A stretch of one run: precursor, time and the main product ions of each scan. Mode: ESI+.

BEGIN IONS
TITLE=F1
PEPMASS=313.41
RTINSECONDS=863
295.1606 53
285.9348 11
285.0718 16
281.2764 9
231.1137 49
204.8557 64
204.1799 10
188.1555 17
149.0246 19
126.8846 100
END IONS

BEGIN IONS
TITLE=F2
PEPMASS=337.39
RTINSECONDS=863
322.0688 35
318.9454 100
305.3577 65
300.8900 36
258.2029 44
255.1322 65
217.1811 25
213.2581 38
209.1010 37
177.2216 92
END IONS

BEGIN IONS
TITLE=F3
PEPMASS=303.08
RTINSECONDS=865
293.8000 12
288.3257 12
285.2498 100
273.2122 11
267.3188 13
253.1857 17
243.1512 22
208.9559 14
182.9928 10
130.9895 26
END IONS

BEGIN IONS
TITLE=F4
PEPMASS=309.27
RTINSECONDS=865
292.1761 45
291.0931 100
277.3059 86
273.2316 25
263.2495 14
260.3253 25
251.1764 24
209.0697 77
196.8927 24
195.1957 15
END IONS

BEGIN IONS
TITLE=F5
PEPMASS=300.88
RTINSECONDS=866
277.6987 72
273.2093 72
271.1636 64
268.2608 61
257.2957 86
241.1565 100
229.1604 75
223.1692 86
187.0150 60
185.0012 71
END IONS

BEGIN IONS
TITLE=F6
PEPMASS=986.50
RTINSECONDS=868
969.5385 29
968.4722 60
943.5090 39
942.4784 100
924.4758 10
873.5002 11
856.4037 14
855.3679 42
811.3674 20
678.3561 9
END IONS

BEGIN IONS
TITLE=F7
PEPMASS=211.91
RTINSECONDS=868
194.1454 24
184.1625 53
170.0947 47
164.1472 16
156.0794 100
152.9903 31
148.9392 17
140.8348 17
114.0880 19
95.9963 20
END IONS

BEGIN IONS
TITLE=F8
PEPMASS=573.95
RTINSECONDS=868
556.2694 32
555.2716 43
542.3408 18
541.1516 18
537.3167 12
471.2767 13
439.2893 100
438.3775 19
421.0265 15
411.2779 14
END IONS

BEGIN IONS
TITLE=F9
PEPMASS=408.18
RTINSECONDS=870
391.4699 100
390.2555 10
376.3075 31
372.3066 11
370.2507 31
255.0006 13
204.9991 28
188.0322 51
170.0954 39
138.0776 12
END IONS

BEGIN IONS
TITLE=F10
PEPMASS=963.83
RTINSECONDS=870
946.5267 100
945.4778 48
930.9023 25
919.8123 13
891.3575 15
818.4454 15
816.4525 17
811.3781 12
809.4357 55
498.3286 26
END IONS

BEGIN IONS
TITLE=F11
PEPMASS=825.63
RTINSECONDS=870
822.5341 74
753.5140 36
752.5145 100
751.5216 52
750.5125 56
693.5056 61
692.5671 36
691.5128 39
562.5391 35
561.6357 25
END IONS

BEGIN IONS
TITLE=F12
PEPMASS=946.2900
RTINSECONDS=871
928.2028 27
833.2659 7
769.2140 7
765.3190 11
747.4044 100
746.8003 14
729.3633 30
664.1570 6
533.1133 7
420.1352 21
END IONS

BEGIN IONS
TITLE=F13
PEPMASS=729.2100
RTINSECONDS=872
701.3687 7
697.0675 100
649.1086 88
586.1870 11
524.0194 10
506.1135 8
488.1705 8
440.9429 7
423.0969 57
261.9803 16
END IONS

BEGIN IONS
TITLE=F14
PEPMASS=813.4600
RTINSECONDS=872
781.3927 100
769.3474 5
672.4981 2
559.1788 71
374.0889 13
END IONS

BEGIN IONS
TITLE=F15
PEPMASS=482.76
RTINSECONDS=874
465.2263 49
464.1926 100
456.8243 72
450.1882 60
447.4453 45
446.6748 42
424.7593 59
403.4033 45
400.6713 41
337.1173 53
END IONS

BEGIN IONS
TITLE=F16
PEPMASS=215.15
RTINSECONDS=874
200.0528 32
187.1037 95
173.1412 100
171.1682 25
159.0423 83
157.0596 33
155.0738 14
133.0960 12
117.0562 22
105.0031 9
END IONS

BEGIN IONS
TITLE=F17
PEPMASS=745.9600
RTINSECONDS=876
728.0155 100
713.3204 67
681.0333 21
671.6096 30
666.6459 26
624.9426 19
516.4298 20
502.8981 23
420.7336 19
392.9826 26
END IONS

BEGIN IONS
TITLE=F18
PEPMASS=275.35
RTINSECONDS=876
260.2449 11
257.1175 100
239.2705 49
216.9973 17
214.9866 14
190.9873 12
187.9878 30
173.1333 29
161.1504 14
147.0734 12
END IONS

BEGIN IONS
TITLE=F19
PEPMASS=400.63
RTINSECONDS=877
391.3956 14
384.3490 100
368.8728 15
368.1841 55
241.0113 23
204.9652 31
188.0058 59
170.0941 51
138.1118 8
113.9767 8
END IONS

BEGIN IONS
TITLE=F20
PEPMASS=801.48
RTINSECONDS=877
769.4840 100
768.7186 33
767.9301 5
561.2230 78
560.2310 19
559.2042 8
376.1018 10
375.3441 3
358.2231 2
END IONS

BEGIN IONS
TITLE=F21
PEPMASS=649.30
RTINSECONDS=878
621.2225 8
506.0303 12
487.8374 45
460.1385 17
423.2276 16
391.0190 4
261.9226 100
233.9813 17
227.1668 7
209.2173 4
END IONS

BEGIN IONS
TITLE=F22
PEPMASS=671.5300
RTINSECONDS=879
545.3737 7
528.3487 5
508.3470 25
507.3111 100
500.3550 8
463.2845 6
445.3086 5
410.2430 8
401.3192 19
302.2388 13
END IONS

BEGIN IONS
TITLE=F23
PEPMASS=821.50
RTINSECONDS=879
789.5125 10
750.4746 34
749.4985 100
748.5916 15
715.4166 7
691.4518 20
690.4355 58
581.3788 12
561.5554 9
549.2831 14
END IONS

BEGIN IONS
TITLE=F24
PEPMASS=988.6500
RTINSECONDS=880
971.6205 27
970.4950 68
945.6433 44
944.5568 100
943.9030 9
926.4680 12
875.3262 11
858.4410 16
857.4469 35
813.3887 19
END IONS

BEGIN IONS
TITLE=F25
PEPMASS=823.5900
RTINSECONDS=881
752.5546 40
751.4740 100
750.5170 96
749.5262 82
715.4808 25
693.5581 26
692.5358 71
691.4789 48
690.4236 47
561.5063 42
END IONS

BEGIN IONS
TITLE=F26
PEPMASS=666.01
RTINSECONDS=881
648.2559 51
647.2291 49
634.3851 97
633.1387 98
629.2826 67
622.3625 100
620.9021 48
611.0602 48
423.4783 57
343.2391 43
END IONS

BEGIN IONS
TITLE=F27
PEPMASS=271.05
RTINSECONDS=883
256.0896 48
254.1371 13
253.1191 26
243.1587 100
242.0309 5
228.2228 14
226.1998 71
215.1520 4
211.1039 7
174.1324 3
END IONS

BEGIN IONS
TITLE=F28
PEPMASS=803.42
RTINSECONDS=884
771.5643 29
770.4806 100
563.2119 12
562.2681 61
561.3962 38
560.5056 3
473.2084 2
377.1478 6
376.1012 7
END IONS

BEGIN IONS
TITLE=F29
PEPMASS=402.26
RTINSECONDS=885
392.7691 8
385.8873 63
385.1968 33
373.3553 7
372.1982 12
241.0218 17
207.0201 10
191.0649 26
190.0827 100
170.0441 39
END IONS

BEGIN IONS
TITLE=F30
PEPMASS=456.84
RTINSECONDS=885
440.8253 20
438.8247 34
438.0179 100
425.3456 59
424.1855 42
421.2187 25
398.4884 61
397.8625 55
396.2101 30
158.1023 17
END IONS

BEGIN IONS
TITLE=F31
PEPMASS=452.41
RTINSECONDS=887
436.3484 100
420.7664 16
420.0797 69
322.9221 29
321.0114 8
306.0637 44
304.0469 11
226.9688 11
188.0876 15
170.0603 49
END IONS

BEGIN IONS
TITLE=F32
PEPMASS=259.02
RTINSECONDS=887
244.1805 66
241.2960 100
231.1988 22
230.0786 23
226.8539 63
212.9669 22
205.1796 16
200.2092 35
186.9893 12
175.0362 13
END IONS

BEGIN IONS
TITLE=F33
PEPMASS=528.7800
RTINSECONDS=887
511.1717 36
510.2672 100
496.2869 80
493.2499 20
449.1491 19
447.2070 20
410.0326 25
385.1422 22
382.3755 27
269.2323 27
END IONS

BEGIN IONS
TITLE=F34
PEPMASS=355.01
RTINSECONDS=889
345.2994 31
339.0987 35
337.3064 100
336.2396 69
326.6516 29
285.0576 40
269.1622 34
199.1798 29
174.7993 86
169.0339 33
END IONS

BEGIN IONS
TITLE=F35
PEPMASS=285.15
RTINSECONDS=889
270.7132 39
267.1629 100
257.0831 13
249.1107 10
239.0525 10
227.1140 17
225.1827 17
222.9154 23
197.2365 8
175.1640 9
END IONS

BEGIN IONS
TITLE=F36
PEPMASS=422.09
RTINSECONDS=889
407.4666 7
406.4153 16
404.1992 41
390.2685 100
386.1492 11
372.1536 10
362.2158 10
358.2473 7
319.0801 8
285.0625 12
END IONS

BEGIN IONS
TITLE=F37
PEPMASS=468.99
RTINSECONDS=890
451.0719 32
450.1256 46
438.3783 24
437.3055 81
436.2192 100
433.2052 92
432.1889 27
387.2996 25
353.3315 75
316.3091 24
END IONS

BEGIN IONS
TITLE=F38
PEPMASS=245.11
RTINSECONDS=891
230.2483 14
221.0565 44
217.1251 100
203.1418 39
198.9957 17
186.0890 23
185.0452 35
182.8088 18
171.0589 18
151.0015 26
END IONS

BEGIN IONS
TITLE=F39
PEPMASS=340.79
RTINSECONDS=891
323.0978 100
322.2083 46
313.2834 46
312.2532 32
298.2177 30
295.7275 35
272.1348 32
215.2638 27
179.9958 24
145.0884 26
END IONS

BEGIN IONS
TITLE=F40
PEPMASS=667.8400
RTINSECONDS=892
650.0075 19
649.1918 21
636.2861 14
635.0974 14
607.3002 12
506.2896 16
422.9987 100
341.1841 13
261.9977 41
234.0399 16
END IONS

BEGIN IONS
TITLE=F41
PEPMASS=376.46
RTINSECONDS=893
358.1846 27
345.2579 19
344.2268 100
263.1492 58
245.1765 20
211.0904 41
169.1423 27
144.9604 30
138.9229 57
137.0571 18
END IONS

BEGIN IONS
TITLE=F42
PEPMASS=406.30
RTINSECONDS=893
388.1592 100
374.1707 23
370.2063 10
356.1697 30
338.1918 4
232.1600 3
END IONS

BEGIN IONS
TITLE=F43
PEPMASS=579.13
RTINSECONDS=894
561.1323 100
547.3085 5
546.1444 15
542.5137 5
525.3297 9
381.1882 6
353.0772 74
335.2095 11
261.1024 42
243.2632 22
END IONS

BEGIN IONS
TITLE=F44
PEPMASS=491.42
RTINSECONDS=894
473.1270 7
392.3406 4
391.1996 100
375.2026 6
374.0931 3
373.1880 47
357.1818 21
355.1722 3
257.1882 29
156.9223 6
END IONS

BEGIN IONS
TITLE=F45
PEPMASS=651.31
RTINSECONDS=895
633.1259 4
623.2497 2
526.4036 9
525.6615 2
508.1424 100
441.1241 18
423.0737 70
341.0665 2
280.2134 2
262.1059 11
END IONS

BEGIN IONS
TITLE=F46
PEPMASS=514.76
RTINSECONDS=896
497.0926 66
496.0385 92
483.3922 47
482.4298 100
454.1112 98
345.3097 52
323.1287 40
313.1153 58
299.1945 51
289.2046 77
END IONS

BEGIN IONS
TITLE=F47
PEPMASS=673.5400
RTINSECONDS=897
547.3576 5
530.2392 15
510.3528 24
509.3390 100
502.1888 5
463.1953 20
412.2246 8
401.3977 6
315.2564 10
302.1622 20
END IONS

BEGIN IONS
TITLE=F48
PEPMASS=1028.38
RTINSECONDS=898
997.5623 10
996.6012 8
993.9303 7
985.7373 5
915.1113 6
863.2224 5
846.4883 6
710.3069 9
560.5079 31
559.2124 100
END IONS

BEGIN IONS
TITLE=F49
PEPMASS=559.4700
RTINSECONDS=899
541.3739 5
539.0334 39
527.2762 3
272.0445 6
270.9964 100
253.0256 4
241.0379 3
228.9576 2
211.0317 3
198.9462 14
END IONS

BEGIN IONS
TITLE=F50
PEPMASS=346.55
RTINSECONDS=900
328.2217 100
304.2527 37
276.1880 34
247.0777 33
205.0303 24
171.1617 57
147.1363 34
145.1179 26
139.9925 22
130.9736 28
END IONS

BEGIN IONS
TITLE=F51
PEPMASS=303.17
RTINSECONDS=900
285.2131 100
267.1556 27
257.2447 15
247.1814 13
207.2260 30
197.1743 16
179.0899 28
161.1531 20
150.9771 27
135.1568 14
END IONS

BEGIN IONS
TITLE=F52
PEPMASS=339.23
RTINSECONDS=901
330.0511 27
321.1269 100
280.9118 11
257.2101 11
237.0243 21
219.1823 14
169.1683 11
150.9518 17
149.1505 13
123.1267 13
END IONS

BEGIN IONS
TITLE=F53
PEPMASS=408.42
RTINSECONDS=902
392.8196 5
392.0681 19
390.1499 100
376.3331 15
375.7267 7
372.2511 7
358.2852 11
340.2829 7
190.0255 14
170.0802 6
END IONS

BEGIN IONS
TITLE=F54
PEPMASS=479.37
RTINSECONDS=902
461.2206 37
435.2093 17
408.2943 10
407.1942 100
381.3459 13
367.2324 22
333.3025 25
320.2943 9
319.2097 64
309.0651 16
END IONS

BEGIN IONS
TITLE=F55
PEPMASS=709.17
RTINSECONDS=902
691.1376 5
666.2158 5
665.2914 12
664.3047 5
663.1301 4
649.2011 10
448.3385 5
423.1145 100
261.8968 12
234.1871 4
END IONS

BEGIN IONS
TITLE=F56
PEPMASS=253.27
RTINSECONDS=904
244.0285 11
235.8627 11
235.2004 100
225.1435 35
216.9653 15
211.1769 11
209.2105 9
197.1425 18
195.0962 8
193.1664 7
END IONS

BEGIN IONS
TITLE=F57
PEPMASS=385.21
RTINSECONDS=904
367.2645 98
357.3587 32
354.3382 33
353.3725 43
349.3478 94
347.1391 100
344.8042 33
325.2792 37
300.9253 59
268.3223 55
END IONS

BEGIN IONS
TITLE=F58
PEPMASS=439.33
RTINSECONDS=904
421.0730 100
407.1123 70
404.4120 11
389.0683 19
329.1358 12
311.0117 38
283.2357 10
241.0715 43
235.1228 23
185.0331 10
END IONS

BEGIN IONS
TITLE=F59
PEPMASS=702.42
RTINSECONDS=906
684.3688 100
683.7556 10
666.2985 52
648.3666 5
END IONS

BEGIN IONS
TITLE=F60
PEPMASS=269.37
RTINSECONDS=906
251.1312 100
241.2822 46
236.9021 30
233.1212 19
229.1415 19
223.0350 26
213.1425 18
205.0620 26
191.1718 19
121.0112 33
END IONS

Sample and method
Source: Hyalidium penicilliforme
Mass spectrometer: LTQ Advantage Max spectrometer
Sample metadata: method: LTQ Advantage Max
Project: Cyanobacteria, Hyalidium penicilliforme
